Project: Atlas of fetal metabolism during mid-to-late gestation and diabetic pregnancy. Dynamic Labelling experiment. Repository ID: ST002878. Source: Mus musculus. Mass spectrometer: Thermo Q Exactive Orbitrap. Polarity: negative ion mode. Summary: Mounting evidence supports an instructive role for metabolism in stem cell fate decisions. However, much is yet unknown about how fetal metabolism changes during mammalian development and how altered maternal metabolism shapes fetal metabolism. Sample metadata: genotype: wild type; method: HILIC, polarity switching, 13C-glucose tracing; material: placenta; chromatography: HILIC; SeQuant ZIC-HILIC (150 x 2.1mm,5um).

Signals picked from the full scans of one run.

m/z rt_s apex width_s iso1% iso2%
312.1196 412 1.3e5 10 - -
301.1234 412 1.3e5 13 - -
490.0485 412 1.1e5 13 - -
212.0528 412 1.1e5 16 - -
162.0669 412 1.1e5 13 - -
808.1169 412 1.0e5 13 - -
211.0822 412 9.9e4 23 - -
265.1473 412 9.6e4 29 - -
433.1450 412 9.6e4 23 - -
256.0489 412 7.8e4 29 - -
572.0783 412 7.3e4 16 - -
189.0030 412 7.3e4 30 - -
421.0272 412 6.7e4 17 - -
261.0672 412 4.6e4 30 - -
426.1290 412 4.5e4 13 - -
184.0603 412 4.0e4 74 - -
229.0708 412 4.0e4 80 - -
173.0294 412 3.9e4 13 - -
195.9048 412 3.8e4 17 - -
298.0277 415 2.4e5 13 - -
496.1464 415 2.3e5 13 - -
361.0060 415 2.3e5 23 25 11
311.1076 415 1.7e5 13 - -
519.1849 415 1.7e5 13 - -
220.0818 415 1.4e5 13 - -
245.1135 415 1.3e5 16 - -
210.0375 415 1.3e5 13 - -
412.0711 415 1.0e5 13 - -
146.0445 415 9.2e4 19 - -
123.9007 415 7.6e4 197 - -
215.0550 415 7.0e4 54 - -
526.1059 415 7.0e4 13 - -
282.0328 415 6.5e4 23 - -
360.0099 415 5.3e4 20 - -
278.9808 415 4.9e4 29 - -
198.0067 415 4.8e4 23 - -
171.0762 415 4.6e4 16 - -
100.0390 415 3.8e4 20 - -
136.9900 415 3.6e4 26 - -
117.9274 415 3.3e4 29 - -
103.9976 415 3.2e4 157 - -
172.0603 415 2.8e4 23 - -
141.0161 415 2.8e4 23 - -
219.0355 415 2.8e4 23 - -
140.9849 415 2.5e4 23 - -
438.9831 415 2.4e4 13 - -
167.0525 415 2.3e4 20 - -
126.0547 415 2.2e4 50 - -
358.1248 415 2.1e4 23 - -
228.0633 418 2.3e5 13 - -
386.1088 418 2.2e5 13 - -
388.1247 418 2.0e5 13 - -
211.0003 418 1.8e5 13 - -
223.0489 418 1.1e5 26 - -
367.0261 418 1.0e5 23 - -
218.0418 418 6.7e4 29 - -
336.1669 418 6.5e4 16 - -
159.0286 418 4.9e4 13 - -
148.0319 418 3.7e4 23 - -
125.8989 418 3.0e4 20 - -
77.9682 418 2.7e4 298 - -
153.0156 418 2.6e4 20 - -
164.9537 418 2.5e4 161 - -
185.0444 418 2.2e4 45 - -
155.0579 421 2.2e5 13 - -
334.1249 421 1.8e5 13 - -
136.0503 421 1.6e5 16 - -
289.0493 421 1.4e5 23 - -
267.0716 421 1.2e5 13 - -
114.0265 421 7.3e4 32 - -
179.9959 421 7.2e4 23 - -
258.0281 421 6.2e4 23 - -
365.0505 421 6.2e4 16 - -
91.0298 421 5.0e4 29 - -
93.0443 421 5.0e4 13 - -
349.1605 421 4.6e4 16 - -
115.0294 421 4.3e4 19 - -
187.0601 421 4.3e4 55 - -
125.0229 421 4.2e4 23 - -
95.0125 421 4.1e4 35 - -
205.0513 421 3.7e4 23 - -
114.9349 421 2.5e4 20 - -
366.0305 421 2.1e4 13 - -
118.0398 425 2.1e5 28 - -
310.1137 425 2.1e5 13 - -
161.0442 425 2.0e5 32 - -
185.0751 425 2.0e5 19 - -
192.9873 425 1.8e5 16 - -
411.1638 425 1.6e5 13 - -
143.0336 425 1.2e5 35 - -
553.1871 425 1.0e5 13 - -
341.1489 425 9.9e4 9 - -
433.1120 425 9.4e4 13 - -
316.1152 425 8.9e4 13 - -
547.1674 425 8.8e4 13 - -
189.0758 425 6.8e4 42 - -
105.0365 425 6.7e4 28 - -
159.0649 425 6.3e4 35 - -
167.0644 425 5.7e4 28 - -
259.1042 425 4.7e4 13 - -
